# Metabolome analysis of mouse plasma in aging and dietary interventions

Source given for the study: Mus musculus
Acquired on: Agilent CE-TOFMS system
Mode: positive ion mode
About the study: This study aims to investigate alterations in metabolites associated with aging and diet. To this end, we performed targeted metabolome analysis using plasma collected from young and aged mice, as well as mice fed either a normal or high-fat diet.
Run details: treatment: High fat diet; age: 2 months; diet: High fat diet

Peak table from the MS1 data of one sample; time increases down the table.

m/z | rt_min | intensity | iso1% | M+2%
147.000 | 7.95 | 3.0e3 | - | -
82.029 | 7.98 | 8.9e3 | - | -
736.868 | 7.99 | 8.1e3 | - | -
940.820 | 7.99 | 7.6e3 | - | -
804.847 | 7.99 | 7.5e3 | 13 | -
872.842 | 7.99 | 6.8e3 | - | -
95.048 | 7.99 | 6.7e3 | - | -
115.037 | 7.99 | 6.5e3 | - | -
532.899 | 7.99 | 6.1e3 | - | -
295.948 | 7.99 | 3.8e3 | - | -
884.163 | 7.99 | 3.6e3 | - | -
929.496 | 7.99 | 3.5e3 | - | -
952.161 | 7.99 | 3.1e3 | - | -
53.000 | 7.99 | 2.9e3 | - | -
861.506 | 7.99 | 2.9e3 | - | -
975.321 | 7.99 | 2.9e3 | 69 | -
601.387 | 7.99 | 2.8e3 | 39 | -
123.004 | 7.99 | 2.6e3 | - | -
941.333 | 7.99 | 2.6e3 | - | -
196.964 | 7.99 | 2.5e3 | - | -
635.387 | 7.99 | 2.5e3 | - | -
839.343 | 7.99 | 2.3e3 | - | -
793.527 | 7.99 | 2.3e3 | - | -
238.974 | 7.99 | 2.2e3 | - | -
476.904 | 7.99 | 2.2e3 | - | -
457.353 | 8.01 | 4.3e3 | - | -
113.054 | 8.01 | 2.4e3 | - | -
703.368 | 8.01 | 2.3e3 | - | -
310.237 | 8.02 | 6.1e3 | - | -
159.967 | 8.02 | 3.8e3 | - | -
540.896 | 8.05 | 3.9e3 | - | -
223.100 | 8.05 | 3.7e3 | - | -
338.268 | 8.06 | 2.9e3 | - | -
689.863 | 8.06 | 2.5e3 | - | -
587.888 | 8.06 | 2.2e3 | - | -
608.875 | 8.08 | 5.6e3 | - | -
82.028 | 8.10 | 5.1e3 | - | -
66.545 | 8.10 | 2.8e3 | - | -
676.868 | 8.12 | 3.3e3 | - | -
487.359 | 8.13 | 4.3e3 | 31 | -
540.888 | 8.13 | 4.1e3 | - | -
66.898 | 8.13 | 2.3e3 | - | -
444.340 | 8.13 | 2.3e3 | - | -
531.392 | 8.18 | 2.8e3 | 43 | -
66.663 | 8.19 | 3.0e3 | - | -
575.418 | 8.19 | 2.5e3 | 32 | -
93.054 | 8.20 | 2.9e3 | - | -
93.058 | 8.21 | 2.9e3 | - | -
336.931 | 8.22 | 2.6e3 | - | -
297.239 | 8.23 | 5.8e3 | - | -
472.904 | 8.23 | 2.8e3 | - | -
325.272 | 8.25 | 7.2e3 | - | -
575.410 | 8.27 | 2.4e3 | - | -
413.324 | 8.28 | 5.5e3 | - | -
444.333 | 8.28 | 2.5e3 | - | -
369.301 | 8.29 | 6.9e3 | - | -
429.320 | 8.30 | 2.7e3 | - | -
281.248 | 8.32 | 4.0e3 | - | -
66.606 | 8.32 | 3.3e3 | - | -
66.648 | 8.32 | 3.2e3 | - | -
225.074 | 8.32 | 2.8e3 | - | -
158.089 | 8.33 | 6.0e3 | - | -
267.229 | 8.33 | 6.0e3 | - | -
200.955 | 8.33 | 2.5e3 | - | -
153.030 | 8.36 | 2.8e3 | - | -
66.870 | 8.36 | 2.7e3 | - | -
426.220 | 8.37 | 2.8e3 | - | -
253.216 | 8.40 | 4.0e3 | - | -
385.291 | 8.40 | 3.7e3 | - | -
66.842 | 8.41 | 3.0e3 | - | -
67.181 | 8.42 | 2.7e3 | - | -
122.059 | 8.43 | 2.8e3 | - | -
245.189 | 8.43 | 2.6e3 | - | -
64.983 | 8.45 | 3.3e3 | - | -
64.976 | 8.46 | 3.4e3 | - | -
65.940 | 8.55 | 8.5e3 | - | -
164.997 | 8.55 | 2.7e3 | - | -
66.531 | 8.57 | 4.5e3 | - | -
117.010 | 8.57 | 4.1e3 | - | -
84.959 | 8.57 | 2.3e3 | - | -
59.047 | 8.61 | 2.4e3 | - | -
66.474 | 8.65 | 5.3e3 | - | -
66.277 | 8.67 | 7.1e3 | - | -
116.986 | 8.67 | 6.3e3 | - | -
153.035 | 8.67 | 6.2e3 | - | -
162.991 | 8.67 | 4.6e3 | - | -
93.050 | 8.67 | 4.3e3 | - | -
135.028 | 8.67 | 3.9e3 | - | -
51.105 | 8.71 | 2.4e3 | - | -
66.024 | 8.75 | 8.4e3 | - | -
68.017 | 8.75 | 4.1e3 | - | -
107.069 | 8.75 | 3.0e3 | - | -
66.917 | 8.76 | 3.4e3 | - | -
67.332 | 8.76 | 2.6e3 | - | -
66.770 | 8.77 | 3.9e3 | - | -
97.173 | 8.77 | 3.3e3 | - | -
105.002 | 8.77 | 2.4e3 | - | -
119.020 | 8.78 | 6.0e3 | - | -
163.037 | 8.78 | 4.5e3 | - | -
93.054 | 8.78 | 4.4e3 | - | -
104.005 | 8.78 | 3.3e3 | - | -
195.025 | 8.78 | 2.3e3 | - | -
87.008 | 8.78 | 2.3e3 | - | -
97.203 | 8.80 | 2.3e3 | - | -
93.092 | 8.81 | 4.6e3 | - | -
67.399 | 8.81 | 2.3e3 | - | -
117.010 | 8.83 | 2.6e3 | - | -
66.978 | 8.85 | 3.1e3 | - | -
66.512 | 8.86 | 5.0e3 | - | -
182.033 | 8.86 | 2.5e3 | - | -
67.365 | 8.87 | 2.4e3 | - | -
66.474 | 8.89 | 5.4e3 | - | -
311.260 | 8.89 | 4.8e3 | - | -
68.019 | 8.90 | 4.2e3 | - | -
67.030 | 8.90 | 3.1e3 | - | -
116.986 | 8.92 | 4.1e3 | - | -
297.245 | 8.92 | 2.7e3 | - | -
66.296 | 8.93 | 6.7e3 | - | -
162.990 | 8.93 | 5.1e3 | - | -
66.719 | 8.95 | 3.9e3 | - | -
66.231 | 8.98 | 8.2e3 | - | -
68.076 | 8.98 | 2.6e3 | - | -
67.209 | 8.99 | 3.0e3 | - | -
93.089 | 9.00 | 4.7e3 | - | -
93.050 | 9.00 | 4.4e3 | - | -
153.035 | 9.01 | 6.3e3 | - | -
182.033 | 9.01 | 2.7e3 | - | -
66.366 | 9.03 | 6.1e3 | - | -
267.234 | 9.05 | 2.6e3 | - | -
129.033 | 9.08 | 8.2e3 | - | -
67.418 | 9.08 | 2.3e3 | - | -
129.029 | 9.09 | 8.2e3 | - | -
267.228 | 9.09 | 2.4e3 | - | -
67.427 | 9.09 | 2.3e3 | - | -
297.239 | 9.10 | 2.7e3 | - | -
66.926 | 9.11 | 3.4e3 | - | -
153.031 | 9.12 | 6.5e3 | - | -
64.942 | 9.12 | 2.3e3 | - | -
101.009 | 9.12 | 2.2e3 | - | -
84.959 | 9.12 | 2.2e3 | - | -
165.013 | 9.12 | 2.2e3 | - | -
135.028 | 9.13 | 4.4e3 | - | -
66.823 | 9.13 | 3.6e3 | - | -
195.019 | 9.13 | 2.2e3 | - | -
66.446 | 9.15 | 5.6e3 | - | -
162.995 | 9.15 | 4.1e3 | - | -
101.013 | 9.15 | 2.3e3 | - | -
107.072 | 9.16 | 3.7e3 | - | -
66.024 | 9.17 | 8.8e3 | - | -
66.794 | 9.17 | 3.7e3 | - | -
68.018 | 9.18 | 3.9e3 | - | -
66.483 | 9.20 | 5.4e3 | - | -
66.775 | 9.20 | 3.8e3 | - | -
66.625 | 9.22 | 4.3e3 | - | -
107.069 | 9.23 | 3.9e3 | - | -
385.291 | 9.23 | 2.5e3 | - | -
66.230 | 9.25 | 8.0e3 | - | -
68.020 | 9.25 | 4.1e3 | - | -
182.033 | 9.25 | 2.6e3 | - | -
201.112 | 9.25 | 2.2e3 | - | -
116.996 | 9.26 | 5.0e3 | - | -
83.149 | 9.26 | 2.6e3 | - | -
101.009 | 9.26 | 2.4e3 | - | -
67.399 | 9.28 | 2.5e3 | - | -
297.239 | 9.29 | 2.8e3 | - | -
66.305 | 9.30 | 6.8e3 | - | -
153.035 | 9.31 | 6.0e3 | - | -
66.258 | 9.32 | 7.6e3 | - | -
65.991 | 9.33 | 9.0e3 | - | -
101.013 | 9.36 | 2.3e3 | - | -
64.826 | 9.36 | 2.2e3 | - | -
251.073 | 9.37 | 2.6e3 | - | -
125.039 | 9.37 | 2.4e3 | - | -
107.072 | 9.38 | 3.6e3 | - | -
297.239 | 9.38 | 2.9e3 | 21 | -
67.313 | 9.39 | 2.6e3 | - | -
66.347 | 9.40 | 6.3e3 | - | -
93.050 | 9.41 | 4.9e3 | - | -
152.130 | 9.41 | 3.4e3 | - | -
116.986 | 9.43 | 4.1e3 | - | -
66.860 | 9.45 | 3.6e3 | - | -
297.245 | 9.46 | 2.4e3 | - | -
125.039 | 9.47 | 2.5e3 | - | -
67.522 | 9.48 | 2.3e3 | - | -
107.069 | 9.51 | 3.8e3 | - | -
311.260 | 9.52 | 4.5e3 | - | -
162.995 | 9.52 | 3.3e3 | - | -
107.073 | 9.55 | 4.0e3 | - | -
297.245 | 9.56 | 2.5e3 | - | -
164.984 | 9.56 | 2.3e3 | - | -
66.296 | 9.57 | 7.1e3 | - | -
66.738 | 9.57 | 4.1e3 | - | -
165.014 | 9.57 | 2.6e3 | - | -
135.028 | 9.58 | 3.1e3 | - | -
116.997 | 9.59 | 4.8e3 | - | -
67.137 | 9.59 | 4.2e3 | - | -
117.010 | 9.60 | 2.4e3 | - | -
129.033 | 9.61 | 8.5e3 | - | -
251.073 | 9.63 | 2.5e3 | - | -
66.785 | 9.65 | 3.9e3 | - | -
66.418 | 9.66 | 5.8e3 | - | -
66.615 | 9.66 | 4.6e3 | - | -
425.219 | 9.67 | 6.5e3 | - | -
162.995 | 9.67 | 3.8e3 | - | -
182.033 | 9.67 | 2.8e3 | - | -
66.348 | 9.68 | 6.4e3 | - | -
162.991 | 9.68 | 6.0e3 | - | -
219.055 | 9.68 | 5.8e3 | - | -
84.961 | 9.68 | 3.9e3 | - | -
101.009 | 9.68 | 2.6e3 | - | -
151.094 | 9.69 | 5.1e3 | - | -
68.021 | 9.72 | 4.2e3 | - | -
66.841 | 9.72 | 3.5e3 | - | -
117.010 | 9.72 | 2.4e3 | - | -
116.986 | 9.73 | 4.5e3 | - | -
165.015 | 9.76 | 2.6e3 | - | -
251.073 | 9.78 | 2.6e3 | - | -
51.106 | 9.78 | 2.3e3 | - | -
69.000 | 9.79 | 5.3e3 | - | -
67.314 | 9.79 | 2.7e3 | - | -
83.149 | 9.79 | 2.6e3 | - | -
67.356 | 9.79 | 2.4e3 | - | -
135.028 | 9.80 | 3.0e3 | - | -
65.977 | 9.82 | 9.0e3 | - | -
116.997 | 9.82 | 5.0e3 | - | -
66.681 | 9.82 | 4.4e3 | - | -
62.061 | 9.83 | 7.3e3 | - | -
66.851 | 9.83 | 3.6e3 | - | -
66.700 | 9.85 | 4.3e3 | - | -
66.719 | 9.85 | 4.1e3 | - | -
107.069 | 9.86 | 3.7e3 | - | -
67.200 | 9.86 | 3.1e3 | - | -
183.211 | 9.86 | 2.5e3 | - | -
197.224 | 9.87 | 2.5e3 | - | -
425.213 | 9.90 | 6.4e3 | - | -
66.992 | 9.90 | 3.0e3 | - | -
64.975 | 9.90 | 2.6e3 | - | -
66.507 | 9.93 | 5.2e3 | - | -
311.254 | 9.93 | 4.9e3 | - | -
97.220 | 9.93 | 2.2e3 | - | -
64.980 | 9.96 | 2.8e3 | - | -
83.150 | 9.96 | 2.5e3 | - | -
135.028 | 9.97 | 3.8e3 | - | -
67.370 | 9.97 | 2.4e3 | - | -
66.029 | 9.98 | 8.7e3 | - | -
425.220 | 9.98 | 6.7e3 | - | -
197.229 | 9.98 | 2.3e3 | - | -
66.615 | 9.99 | 4.6e3 | - | -
67.021 | 9.99 | 3.2e3 | - | -
66.230 | 10.00 | 8.4e3 | - | -
107.073 | 10.00 | 3.5e3 | - | -
203.078 | 10.00 | 2.7e3 | - | -
97.172 | 10.01 | 8.3e3 | - | -
116.996 | 10.01 | 5.6e3 | - | -
97.216 | 10.01 | 4.9e3 | - | -
129.029 | 10.03 | 8.0e3 | - | -
93.051 | 10.03 | 4.8e3 | - | -
68.016 | 10.05 | 4.0e3 | - | -
487.366 | 10.05 | 2.7e3 | - | -
161.059 | 10.06 | 3.3e3 | - | -
107.069 | 10.10 | 3.9e3 | - | -
67.261 | 10.10 | 2.8e3 | - | -
267.228 | 10.10 | 2.6e3 | - | -
87.080 | 10.10 | 2.6e3 | - | -
165.014 | 10.12 | 2.4e3 | - | -
297.245 | 10.13 | 2.6e3 | - | -
165.059 | 10.15 | 6.2e3 | - | -
164.985 | 10.16 | 2.6e3 | - | -
135.024 | 10.17 | 3.6e3 | - | -
385.291 | 10.17 | 2.7e3 | - | -
153.035 | 10.18 | 6.8e3 | - | -
67.191 | 10.19 | 3.1e3 | - | -
87.081 | 10.19 | 2.6e3 | - | -
66.249 | 10.20 | 7.6e3 | - | -
125.039 | 10.21 | 2.7e3 | - | -
129.029 | 10.22 | 8.9e3 | - | -
76.076 | 10.22 | 4.8e3 | - | -
297.239 | 10.23 | 2.8e3 | - | -
487.359 | 10.25 | 3.2e3 | - | -
251.073 | 10.25 | 2.8e3 | - | -
107.069 | 10.26 | 3.8e3 | - | -
64.017 | 10.26 | 2.5e3 | - | -
65.996 | 10.27 | 9.0e3 | - | -
425.213 | 10.27 | 6.3e3 | 28 | -
116.986 | 10.27 | 4.1e3 | - | -
117.010 | 10.27 | 2.7e3 | - | -
66.822 | 10.29 | 3.7e3 | - | -
425.219 | 10.30 | 6.8e3 | - | -
135.028 | 10.30 | 3.2e3 | - | -
66.653 | 10.31 | 4.4e3 | - | -
67.026 | 10.31 | 3.1e3 | - | -
116.996 | 10.32 | 5.7e3 | - | -
66.719 | 10.32 | 4.1e3 | - | -
83.149 | 10.32 | 2.7e3 | - | -
197.229 | 10.33 | 2.4e3 | - | -
165.014 | 10.36 | 2.6e3 | - | -
429.319 | 10.38 | 2.4e3 | - | -
67.541 | 10.39 | 2.3e3 | - | -
66.987 | 10.40 | 3.1e3 | - | -
297.245 | 10.40 | 2.4e3 | - | -
64.020 | 10.41 | 2.8e3 | - | -
164.984 | 10.41 | 2.3e3 | - | -
129.033 | 10.42 | 7.7e3 | - | -
66.728 | 10.42 | 3.9e3 | - | -
135.024 | 10.42 | 3.6e3 | - | -
68.024 | 10.43 | 4.2e3 | - | -
101.009 | 10.43 | 2.5e3 | - | -
66.766 | 10.45 | 3.8e3 | - | -
71.071 | 10.47 | 7.6e3 | - | -
141.111 | 10.47 | 3.5e3 | - | -
64.017 | 10.47 | 3.4e3 | - | -
129.029 | 10.48 | 8.9e3 | - | -
66.681 | 10.51 | 4.3e3 | - | -
107.069 | 10.51 | 3.9e3 | - | -
297.239 | 10.51 | 2.9e3 | - | -
114.062 | 10.51 | 2.7e3 | - | -
425.213 | 10.52 | 6.5e3 | - | -
67.437 | 10.52 | 2.4e3 | - | -
67.484 | 10.55 | 2.3e3 | - | -
66.296 | 10.57 | 7.1e3 | - | -
162.991 | 10.57 | 4.8e3 | - | -
135.024 | 10.57 | 3.3e3 | - | -
165.014 | 10.57 | 2.5e3 | - | -
165.059 | 10.58 | 7.5e3 | 19 | -
135.028 | 10.58 | 3.3e3 | - | -
84.961 | 10.58 | 3.2e3 | - | -
165.021 | 10.58 | 2.6e3 | - | -
116.996 | 10.59 | 5.2e3 | - | -
68.076 | 10.59 | 2.6e3 | - | -
164.992 | 10.61 | 2.7e3 | - | -
153.031 | 10.62 | 6.6e3 | - | -
93.020 | 10.63 | 7.2e3 | - | -
66.230 | 10.66 | 8.5e3 | - | -
83.150 | 10.67 | 2.5e3 | - | -
133.094 | 10.68 | 3.8e3 | - | -
66.352 | 10.69 | 6.2e3 | - | -
147.363 | 10.69 | 4.2e3 | - | -
66.908 | 10.69 | 3.4e3 | - | -
84.077 | 10.69 | 2.7e3 | - | -
130.086 | 10.69 | 2.4e3 | - | -
107.073 | 10.71 | 3.5e3 | - | -
66.705 | 10.75 | 4.2e3 | - | -
107.069 | 10.77 | 3.7e3 | - | -
135.028 | 10.77 | 3.5e3 | - | -
297.239 | 10.78 | 2.4e3 | - | -
67.026 | 10.79 | 3.4e3 | - | -
425.220 | 10.80 | 7.1e3 | - | -
67.432 | 10.81 | 2.3e3 | - | -
267.228 | 10.82 | 2.4e3 | - | -
164.985 | 10.82 | 2.2e3 | - | -
135.024 | 10.83 | 3.1e3 | - | -
288.254 | 10.85 | 6.6e3 | - | -
66.559 | 10.85 | 4.7e3 | - | -
66.230 | 10.86 | 8.4e3 | - | -
68.018 | 10.87 | 4.3e3 | - | -
97.211 | 10.87 | 3.5e3 | - | -
83.149 | 10.87 | 2.7e3 | - | -
67.285 | 10.87 | 2.6e3 | - | -
116.986 | 10.89 | 4.2e3 | - | -
67.238 | 10.89 | 2.8e3 | - | -
385.291 | 10.89 | 2.7e3 | - | -
197.229 | 10.91 | 2.3e3 | - | -
67.025 | 10.92 | 3.2e3 | - | -
67.328 | 10.93 | 2.7e3 | - | -
153.035 | 10.96 | 7.1e3 | - | -
67.176 | 10.96 | 3.4e3 | - | -
165.015 | 10.96 | 3.0e3 | - | -
66.719 | 10.98 | 3.9e3 | - | -
135.024 | 10.98 | 3.4e3 | - | -
87.080 | 10.98 | 2.7e3 | - | -
68.073 | 11.02 | 2.6e3 | - | -
161.132 | 11.03 | 7.5e3 | - | -
66.955 | 11.03 | 3.2e3 | - | -
66.253 | 11.05 | 7.7e3 | - | -
425.213 | 11.06 | 6.2e3 | - | -
88.062 | 11.07 | 5.1e3 | - | -
385.291 | 11.08 | 2.5e3 | - | -
66.559 | 11.09 | 4.8e3 | - | -
66.380 | 11.10 | 6.4e3 | - | -
67.248 | 11.10 | 2.9e3 | - | -
116.986 | 11.13 | 4.5e3 | - | -
135.028 | 11.13 | 3.2e3 | - | -
165.014 | 11.13 | 2.3e3 | - | -
164.984 | 11.13 | 2.2e3 | - | -
425.220 | 11.15 | 6.6e3 | - | -
267.228 | 11.15 | 2.4e3 | - | -
67.418 | 11.17 | 2.4e3 | - | -
68.021 | 11.18 | 4.2e3 | - | -
67.455 | 11.18 | 2.4e3 | - | -
93.054 | 11.19 | 4.6e3 | - | -
165.063 | 11.20 | 7.5e3 | - | -
153.035 | 11.20 | 7.0e3 | - | -
67.138 | 11.20 | 4.4e3 | - | -
84.961 | 11.20 | 3.4e3 | - | -
68.076 | 11.20 | 2.7e3 | - | -
311.254 | 11.23 | 4.8e3 | - | -
66.578 | 11.23 | 4.8e3 | - | -
87.080 | 11.23 | 2.9e3 | - | -
83.149 | 11.23 | 2.5e3 | - | -
107.073 | 11.25 | 3.9e3 | - | -
